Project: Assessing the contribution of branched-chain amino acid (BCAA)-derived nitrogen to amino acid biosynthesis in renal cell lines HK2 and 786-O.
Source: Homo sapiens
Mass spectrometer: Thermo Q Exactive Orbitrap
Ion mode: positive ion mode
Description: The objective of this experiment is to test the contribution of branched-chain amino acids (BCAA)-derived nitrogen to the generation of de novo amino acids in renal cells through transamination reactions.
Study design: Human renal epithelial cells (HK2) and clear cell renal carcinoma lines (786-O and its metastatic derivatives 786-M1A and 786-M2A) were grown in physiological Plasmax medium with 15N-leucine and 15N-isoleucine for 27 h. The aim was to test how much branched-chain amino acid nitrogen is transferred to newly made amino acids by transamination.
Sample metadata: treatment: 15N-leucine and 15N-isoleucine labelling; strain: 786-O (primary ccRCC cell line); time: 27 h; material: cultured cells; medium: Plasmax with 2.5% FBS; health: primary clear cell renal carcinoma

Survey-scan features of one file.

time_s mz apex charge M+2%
232 187.107 1.9e5 - -
232 177.086 1.6e5 - -
232 261.107 1.2e5 - -
232 211.079 1.0e5 - -
233 171.076 3.0e5 - -
233 159.027 2.3e5 - -
233 262.143 1.4e5 - -
233 190.049 1.4e5 - -
233 254.993 1.1e5 - -
234 112.050 7.8e5 - -
234 219.096 1.6e5 - -
234 201.123 1.5e5 - -
234 277.138 1.3e5 - -
234 129.127 1.1e5 - -
234 109.101 1.0e5 - -
236 262.164 6.9e5 1 -
236 234.917 2.0e5 - -
236 198.087 1.7e5 - -
236 217.117 1.7e5 - -
236 168.945 1.2e5 - -
237 152.070 2.0e5 - -
237 316.186 1.1e5 - -
238 144.101 4.7e5 - -
238 148.096 1.6e5 - -
240 227.105 5.1e5 - -
240 186.221 1.4e5 - -
241 121.072 1.6e5 - -
241 396.196 1.3e5 - -
241 350.985 1.0e5 - -
242 117.102 1.2e6 1 -
243 88.075 1.2e6 1 -
243 100.112 1.0e6 - -
243 250.079 3.3e5 - -
243 301.258 2.4e5 - -
243 102.066 2.4e5 - -
243 233.112 2.3e5 - -
243 211.111 1.2e5 - -
245 272.090 1.6e5 - -
246 226.128 5.3e5 - -
246 128.070 3.2e5 - -
246 180.159 1.4e5 - -
246 483.407 1.0e5 - -
247 375.141 1.1e5 - -
248 88.075 1.3e6 - -
248 216.065 6.0e5 - -
248 256.021 4.3e5 - -
248 236.072 2.9e5 - -
248 221.148 2.9e5 - -
248 295.149 1.9e5 - -
248 364.340 1.9e5 - -
248 460.098 1.5e5 - -
248 187.143 1.5e5 - -
248 156.101 1.1e5 - -
250 98.984 6.1e5 - -
250 204.112 5.7e5 - -
250 275.066 5.1e5 - -
250 173.128 4.0e5 - -
250 328.159 1.5e5 - -
250 212.068 1.4e5 - -
250 540.445 1.2e5 - -
250 225.134 1.2e5 - -
250 319.089 1.1e5 - -
250 236.035 1.0e5 - -
251 174.125 6.5e5 - -
251 281.133 6.3e5 1 -
251 250.050 5.0e5 - -
251 514.202 3.6e5 1 -
251 189.086 3.1e5 - -
251 205.118 2.2e5 - -
251 132.096 1.6e5 - -
251 141.065 1.6e5 - -
251 132.107 1.5e5 - -
251 177.123 1.3e5 - -
251 132.106 1.1e5 - -
251 151.111 1.1e5 - -
251 270.111 1.0e5 - -
252 136.021 6.7e5 - -
252 204.108 3.1e5 - -
252 205.119 3.0e5 - -
252 118.099 2.0e5 - -
252 214.098 1.9e5 - -
252 419.312 1.9e5 - -
252 204.138 1.5e5 - -
252 458.101 1.4e5 - -
252 213.057 1.3e5 - -
252 139.072 1.3e5 - -
253 371.229 3.1e5 - -
253 423.145 2.6e5 - -
253 370.232 2.3e5 - -
253 166.097 2.3e5 - -
253 204.200 2.3e5 - -
253 85.027 2.2e5 - -
253 148.060 2.1e5 - -
253 423.108 2.1e5 - -
253 459.097 1.9e5 - -
253 97.991 1.8e5 - -
253 275.102 1.8e5 - -
253 342.201 1.6e5 - -
253 253.084 1.4e5 - -
253 188.175 1.3e5 - -
253 272.109 1.2e5 - -
253 207.129 1.2e5 - -
253 217.173 1.1e5 - -
253 215.093 1.0e5 - -
255 204.114 8.1e5 - -
255 445.163 2.5e5 - -
255 250.013 2.2e5 - -
255 133.093 2.2e5 - -
255 461.095 2.1e5 - -
255 445.090 2.0e5 - -
255 306.180 1.7e5 - -
255 204.158 1.6e5 - -
255 204.141 1.6e5 - -
255 235.043 1.4e5 - -
255 243.094 1.3e5 - -
256 229.084 1.1e6 - -
256 145.049 4.3e5 - -
256 148.116 3.7e5 - -
256 322.116 2.2e5 - -
256 212.084 1.8e5 - -
256 289.255 1.6e5 - -
256 373.126 1.5e5 - -
256 238.151 1.2e5 - -
257 163.072 1.4e6 1 -
257 116.070 4.0e5 - -
257 445.127 2.9e5 - -
257 245.196 2.4e5 - -
257 243.100 2.1e5 - -
257 250.127 2.1e5 - -
257 131.046 1.7e5 - -
257 170.969 1.3e5 - -
257 209.091 1.3e5 - -
258 84.044 1.2e6 - -
258 263.122 4.2e5 - -
258 221.112 1.1e5 - -
260 104.106 1.1e5 - -
261 205.120 3.6e5 - -
261 184.063 1.7e5 - -
261 204.101 1.6e5 - -
261 204.042 1.6e5 - -
261 204.145 1.3e5 - -
261 430.070 1.3e5 - -
261 178.107 1.1e5 - -
262 118.072 9.8e5 - -
262 100.112 9.1e5 - -
262 338.123 5.6e5 - -
262 165.086 5.2e5 - -
262 204.094 3.7e5 - -
262 120.101 2.8e5 - -
262 334.221 2.1e5 - -
262 612.179 1.1e5 - -
264 122.081 3.5e5 - -
264 118.094 3.4e5 - -
264 338.159 2.2e5 - -
264 309.202 1.6e5 - -
264 288.190 1.5e5 - -
264 176.037 1.3e5 - -
264 614.480 1.2e5 - -
265 118.089 1.2e6 - -
265 118.073 1.1e6 - -
265 118.091 7.2e5 - -
265 118.079 5.1e5 - -
265 128.069 4.9e5 - -
265 128.143 1.4e5 - -
266 187.068 9.0e5 - -
266 328.331 1.7e5 - -
266 538.161 1.6e5 - -
266 245.149 1.6e5 - -
266 233.148 1.5e5 - -
267 214.073 4.9e5 - -
267 235.164 4.0e5 - -
267 264.190 2.2e5 - -
267 408.366 2.1e5 - -
267 257.147 1.9e5 - -
267 344.226 1.4e5 - -
267 266.122 1.4e5 - -
267 187.998 1.2e5 - -
269 236.055 1.2e6 - -
269 119.083 1.2e6 - -
269 139.050 1.0e6 - -
269 372.242 9.8e5 - -
269 166.107 3.2e5 - -
269 176.139 2.3e5 - -
269 365.203 1.8e5 - -
269 336.309 1.6e5 - -
270 118.074 8.9e5 - -
270 118.120 7.3e5 - -
270 123.055 7.1e5 - -
270 198.024 6.6e5 - -
270 118.097 4.4e5 - -
270 279.158 4.4e5 - -
270 118.095 4.2e5 - -
270 140.067 3.1e5 - -
270 537.164 2.5e5 - -
270 272.124 2.1e5 - -
270 298.095 2.0e5 - -
270 118.106 1.5e5 - -
270 118.110 1.3e5 - -
271 118.099 9.8e5 - -
271 118.070 4.8e5 - -
271 139.017 4.5e5 - -
271 461.095 1.9e5 - -
271 217.054 1.4e5 - -
271 418.314 1.3e5 - -
271 118.190 1.3e5 - -
272 216.170 9.1e5 - -
272 98.984 6.7e5 - -
272 145.985 4.1e5 - -
272 118.101 3.7e5 - -
272 291.069 2.0e5 - -
272 216.058 1.4e5 - -
272 220.177 1.1e5 - -
274 460.098 2.0e5 - -
274 496.418 2.0e5 - -
274 207.158 1.4e5 - -
275 127.086 2.3e5 - -
275 226.073 1.9e5 - -
275 176.065 1.2e5 - -
275 154.086 1.2e5 - -
275 212.103 1.2e5 - -
276 100.112 1.0e6 - -
276 335.156 3.1e5 - -
276 570.455 2.3e5 1 -
276 137.045 1.3e5 - -
276 242.149 1.2e5 - -
276 163.053 1.0e5 - -
277 133.031 1.4e6 - -
277 373.245 3.0e5 - -
277 257.073 1.2e5 - -
277 162.112 1.1e5 - -
279 246.094 1.4e5 - -
279 160.096 1.3e5 - -
279 333.187 1.1e5 - -
280 129.102 1.4e6 - -
280 288.224 4.6e5 - -
280 227.102 1.1e5 - -
281 403.212 1.3e5 - -
281 200.052 1.2e5 - -
281 136.096 1.1e5 - -
281 146.164 1.1e5 - -
282 186.073 1.2e6 1 -
282 98.984 5.1e5 - -
282 139.017 3.2e5 - -
282 203.138 2.7e5 - -
282 203.102 1.3e5 - -
284 102.055 2.9e5 - -
284 140.053 2.4e5 - -
284 280.164 2.1e5 - -
284 89.071 1.5e5 - -
285 157.060 1.4e5 - -
285 424.191 1.3e5 - -
285 215.163 1.1e5 - -
286 156.174 7.9e5 - -
286 403.108 3.4e5 - -
286 405.105 2.5e5 - -
288 111.116 1.2e6 - -
288 100.112 9.6e5 - -
288 123.055 6.5e5 - -
288 403.102 4.2e5 - -
288 405.099 2.8e5 - -
288 191.138 1.6e5 - -
289 303.115 6.1e5 - -
289 283.149 5.4e5 - -
289 305.131 5.1e5 - -
289 405.155 2.1e5 - -
289 172.132 1.3e5 - -
290 157.169 5.7e5 1 -
290 100.781 1.3e5 - -
290 225.133 1.3e5 - -
291 281.133 1.6e5 - -
293 131.117 9.2e5 1 -
293 98.984 6.5e5 - -
293 403.151 3.2e5 - -
293 145.133 1.1e5 - -
294 129.127 1.1e5 - -
295 245.110 4.4e5 - -
295 210.123 3.8e5 - -
295 177.123 1.9e5 - -
297 270.180 1.3e5 - -
298 138.054 5.7e5 - -
298 224.112 1.3e5 - -
299 98.984 5.8e5 - -
299 194.047 3.2e5 - -
299 204.086 2.7e5 - -
299 158.081 2.5e5 - -
299 129.077 1.0e5 - -
300 244.078 4.8e5 - -
300 187.143 1.8e5 - -
302 213.122 3.8e5 - -
302 188.060 1.5e5 - -
302 101.107 1.2e5 - -
303 176.091 9.1e5 - -
303 249.060 7.8e5 1 -
303 212.084 1.5e5 - -
303 275.257 1.5e5 - -
303 187.998 1.4e5 - -
303 147.063 1.2e5 - -
303 460.147 1.1e5 - -
304 289.052 2.6e5 - -
304 188.061 1.7e5 - -
304 275.102 1.5e5 - -
304 188.063 1.4e5 - -
304 223.095 1.2e5 - -
304 237.169 1.0e5 - -
305 142.158 1.3e6 - -
305 138.973 1.0e6 - -
305 88.075 5.7e5 - -
305 132.080 5.1e5 - -
305 130.065 3.6e5 - -
305 185.128 3.1e5 - -
305 416.183 3.0e5 - -
305 243.052 2.3e5 - -
305 246.123 1.8e5 - -
305 475.131 1.7e5 - -
305 222.096 1.6e5 - -
305 262.123 1.5e5 - -
305 383.216 1.2e5 - -
305 80.049 1.2e5 - -
305 218.091 1.0e5 - -
307 100.112 1.1e6 - -
307 98.984 5.8e5 - -
307 144.080 4.7e5 - -
307 118.065 4.5e5 - -
307 189.123 2.9e5 - -
307 170.059 2.1e5 - -
308 199.104 1.0e6 - -
308 146.059 8.5e5 - -
308 227.078 8.1e5 1 -
308 192.086 7.6e5 - -
308 315.157 2.0e5 - -
308 445.163 1.7e5 - -
308 174.196 1.6e5 - -
308 218.149 1.4e5 - -
308 611.182 1.3e5 - -
308 170.117 1.3e5 - -
308 143.072 1.1e5 - -
308 322.153 1.1e5 - -
309 206.094 2.3e5 - -
309 355.024 1.7e5 - -
309 128.106 1.5e5 - -
309 200.200 1.0e5 - -
311 133.098 7.8e5 - -
311 205.086 2.5e5 - -
311 129.096 1.8e5 - -
312 139.072 4.3e5 - -
312 180.086 1.1e5 - -
313 98.984 6.8e5 - -
313 88.075 6.7e5 - -
313 147.983 2.3e5 - -
313 174.991 2.2e5 - -
314 129.097 2.4e5 - -
314 236.148 1.3e5 - -
317 143.162 1.0e6 - -
317 112.050 2.1e5 - -
317 266.074 1.5e5 - -
317 105.953 1.3e5 - -
317 277.198 1.2e5 - -
317 462.144 1.0e5 - -
318 217.067 2.1e5 - -
318 261.159 1.1e5 - -
318 109.064 1.0e5 - -
319 170.128 2.3e5 - -
319 205.117 1.9e5 - -
319 116.107 1.5e5 - -
319 257.196 1.1e5 - -
319 142.152 1.0e5 - -
319 183.101 1.0e5 - -
321 202.191 1.3e6 1 -
321 84.044 1.2e6 - -
321 98.983 5.5e5 - -
321 358.226 4.4e5 - -
321 250.987 1.5e5 - -
322 284.133 1.3e5 - -
323 136.021 6.1e5 - -
323 129.086 1.9e5 - -
323 127.050 1.6e5 - -
323 129.118 1.1e5 - -
324 129.098 2.7e5 - -
324 405.198 2.4e5 - -
324 129.088 1.1e5 - -
324 413.264 1.1e5 - -
324 146.165 1.0e5 - -
326 309.202 3.4e5 - -
326 129.097 3.2e5 - -
326 129.116 2.1e5 - -
326 168.945 1.5e5 - -
326 142.153 1.2e5 - -
327 126.136 6.8e5 - -
327 359.230 1.2e5 - -
327 274.909 1.1e5 - -
328 128.953 1.1e6 - -
328 333.248 7.7e5 1 -
328 128.143 5.4e5 - -
328 234.917 2.9e5 - -
328 179.110 2.1e5 - -
330 316.187 1.2e5 - -
331 265.137 7.9e5 - -
331 306.253 1.1e5 - -
334 84.044 1.2e6 1 -
334 119.083 8.8e5 - -
